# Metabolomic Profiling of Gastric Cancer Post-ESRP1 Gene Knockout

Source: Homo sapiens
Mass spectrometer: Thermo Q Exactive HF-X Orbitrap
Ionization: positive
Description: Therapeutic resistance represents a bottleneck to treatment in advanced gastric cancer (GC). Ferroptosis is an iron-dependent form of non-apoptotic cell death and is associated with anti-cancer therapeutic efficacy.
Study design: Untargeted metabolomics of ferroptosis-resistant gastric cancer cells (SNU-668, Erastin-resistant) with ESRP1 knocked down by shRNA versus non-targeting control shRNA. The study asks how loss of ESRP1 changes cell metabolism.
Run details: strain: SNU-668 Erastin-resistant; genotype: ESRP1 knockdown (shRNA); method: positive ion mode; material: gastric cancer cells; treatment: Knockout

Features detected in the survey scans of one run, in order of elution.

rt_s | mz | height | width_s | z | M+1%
28 | 171.0165 | 7.5e6 | 3 | - | -
28 | 110.0715 | 7.0e6 | 8 | - | -
28 | 341.9875 | 5.9e6 | 3 | - | -
28 | 363.9691 | 3.8e6 | 3 | - | -
28 | 367.1388 | 3.7e6 | 2 | - | -
28 | 347.9954 | 3.6e6 | 3 | - | -
28 | 164.0292 | 3.2e6 | 3 | - | -
28 | 180.0032 | 3.1e6 | 3 | - | -
28 | 245.1800 | 2.4e6 | 2 | - | -
28 | 238.0448 | 1.9e6 | 3 | - | -
28 | 304.0315 | 1.9e6 | 2 | - | -
28 | 128.0319 | 1.9e6 | 5 | - | -
28 | 354.0234 | 1.7e6 | 2 | - | -
28 | 290.1454 | 1.6e6 | 2 | - | -
28 | 163.0711 | 1.5e6 | 2 | - | -
28 | 106.1115 | 1.5e6 | 3 | - | -
28 | 379.9430 | 1.4e6 | 4 | - | -
28 | 311.9824 | 1.4e6 | 2 | - | -
28 | 190.0820 | 1.3e6 | 4 | - | -
28 | 338.0499 | 1.3e6 | 3 | - | -
28 | 400.0498 | 1.2e6 | 2 | - | -
28 | 158.0213 | 1.2e6 | 3 | - | -
28 | 123.5944 | 1.1e6 | 4 | - | -
28 | 357.9611 | 1.1e6 | 3 | - | -
28 | 172.0006 | 1.1e6 | 2 | - | -
28 | 287.9383 | 9.3e5 | 2 | - | -
28 | 187.0305 | 8.3e5 | 2 | - | -
28 | 254.0187 | 8.2e5 | 3 | - | -
28 | 313.9407 | 8.1e5 | 2 | - | -
28 | 212.0640 | 7.7e5 | 2 | - | -
29 | 102.0553 | 1.1e7 | 2 | - | -
29 | 189.1344 | 6.0e6 | 2 | - | -
29 | 192.0241 | 5.4e6 | 3 | - | -
29 | 186.0162 | 5.1e6 | 3 | - | -
29 | 207.9980 | 4.4e6 | 3 | - | -
29 | 221.1857 | 4.2e6 | 2 | - | -
29 | 220.0666 | 3.6e6 | 2 | - | -
29 | 113.0711 | 3.2e6 | 2 | - | -
29 | 349.9383 | 2.3e6 | 2 | - | -
29 | 205.0679 | 2.0e6 | 2 | - | -
